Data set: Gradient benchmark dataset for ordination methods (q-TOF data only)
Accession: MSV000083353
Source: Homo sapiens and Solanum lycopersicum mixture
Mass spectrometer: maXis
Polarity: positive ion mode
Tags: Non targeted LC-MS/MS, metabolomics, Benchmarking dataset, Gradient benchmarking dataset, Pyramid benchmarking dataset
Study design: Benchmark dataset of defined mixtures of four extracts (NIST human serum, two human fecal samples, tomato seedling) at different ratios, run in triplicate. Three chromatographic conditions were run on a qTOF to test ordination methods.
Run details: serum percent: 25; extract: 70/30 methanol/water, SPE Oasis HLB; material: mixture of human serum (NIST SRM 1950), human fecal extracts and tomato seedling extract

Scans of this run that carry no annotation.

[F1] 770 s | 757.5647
95.086 91
109.102 134
119.084 63
121.095 75
131.085 94
133.101 125
135.120 105
137.096 69
145.104 82
147.113 126
149.133 89
159.120 73
161.132 110
173.130 92
184.074 999
201.131 95
233.153 70
259.204 81
261.219 156
277.216 90
289.212 63
301.218 115
315.237 76
335.257 280
336.264 72
369.247 77
479.299 90
739.509 65

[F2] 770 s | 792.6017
93.069 36
95.088 26
105.069 38
107.083 24
109.101 30
119.086 28
123.115 24
133.104 35
135.118 37
147.115 43
149.131 31
159.119 36
161.132 30
173.133 45
243.211 63
244.215 26
259.203 41
261.221 200
333.236 28
335.198 36
335.259 999
336.263 206
337.271 85
519.293 218
595.470 87
596.479 53
613.481 56
614.484 40

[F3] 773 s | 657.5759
93.070 57
97.103 48
109.095 75
147.117 106
149.133 101
163.150 65
175.150 116
177.162 42
181.167 39
189.163 92
195.141 62
196.139 40
199.148 39
201.163 95
215.180 72
221.157 55
244.214 56
247.173 88
247.242 68
249.181 50
250.190 40
261.190 139
265.251 121
339.269 54
357.279 999
358.281 301
359.290 39
655.493 38

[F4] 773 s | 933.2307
154.970 397
184.073 504
225.047 392
335.258 416
398.037 382
417.044 382
642.411 411
797.523 999

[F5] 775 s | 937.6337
127.040 163
659.361 999
660.357 248
681.335 334
775.535 208
797.511 741
798.525 294
799.524 146

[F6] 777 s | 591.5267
95.083 65
107.085 89
109.100 83
121.098 93
123.117 86
131.086 51
135.116 76
137.131 68
145.101 61
147.114 74
149.132 72
159.115 67
161.133 80
163.146 60
173.131 93
187.145 51
239.236 59
243.217 118
257.247 94
261.221 525
262.228 61
310.310 258
313.272 999
314.275 219
335.258 637
336.262 131
573.483 76
574.494 77

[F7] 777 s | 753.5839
105.072 45
121.105 53
135.119 48
145.104 85
149.133 49
159.118 52
162.139 38
163.146 59
184.073 115
239.237 85
243.174 39
243.217 75
261.222 351
262.224 70
265.148 44
303.234 39
313.274 999
314.280 216
335.255 409
336.266 150
337.275 42
345.239 60
369.237 74
497.342 44
573.483 96
574.441 53
574.483 47
603.521 39

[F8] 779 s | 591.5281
95.086 130
109.101 85
121.101 108
123.116 68
131.085 69
133.102 68
135.116 137
145.101 53
147.116 56
149.132 96
159.116 66
161.133 84
163.150 76
173.131 126
187.147 51
239.239 66
243.212 166
257.249 60
261.222 636
262.224 135
310.310 86
313.274 999
314.278 211
317.248 76
335.258 721
336.261 159
573.485 109
574.495 53

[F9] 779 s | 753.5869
93.071 32
105.068 37
109.098 43
121.101 47
133.103 42
135.117 64
137.099 35
145.103 42
147.117 51
149.130 122
159.115 44
187.146 45
239.235 99
243.209 72
261.219 391
262.224 90
301.217 36
313.274 999
314.278 237
317.248 41
335.259 597
336.261 107
345.240 49
351.232 49
387.251 32
405.262 40
573.485 126
574.488 35

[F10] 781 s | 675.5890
135.118 40
147.121 46
149.131 95
163.146 48
167.143 42
184.076 72
187.146 62
189.162 45
203.182 43
207.133 39
209.151 40
215.177 44
221.155 136
229.159 40
229.193 48
247.170 109
247.241 39
262.191 42
265.255 74
275.202 46
283.267 73
321.253 52
339.271 127
340.277 46
355.261 45
357.278 999
358.283 262
359.278 71

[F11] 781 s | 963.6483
85.029 189
230.123 220
239.239 177
313.269 173
335.261 272
337.274 299
683.360 999
684.367 364
685.386 233
801.514 209

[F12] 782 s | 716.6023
97.095 29
107.087 38
184.079 45
252.269 253
253.269 47
254.250 28
264.269 999
265.272 143
266.276 26
272.257 48
275.201 26
277.215 27
282.276 111
283.279 45
291.196 31
331.202 30
345.233 27
401.233 28
506.492 81
518.501 143
519.493 43
520.493 52
536.501 68
603.459 36
698.548 44
699.544 33
713.548 32
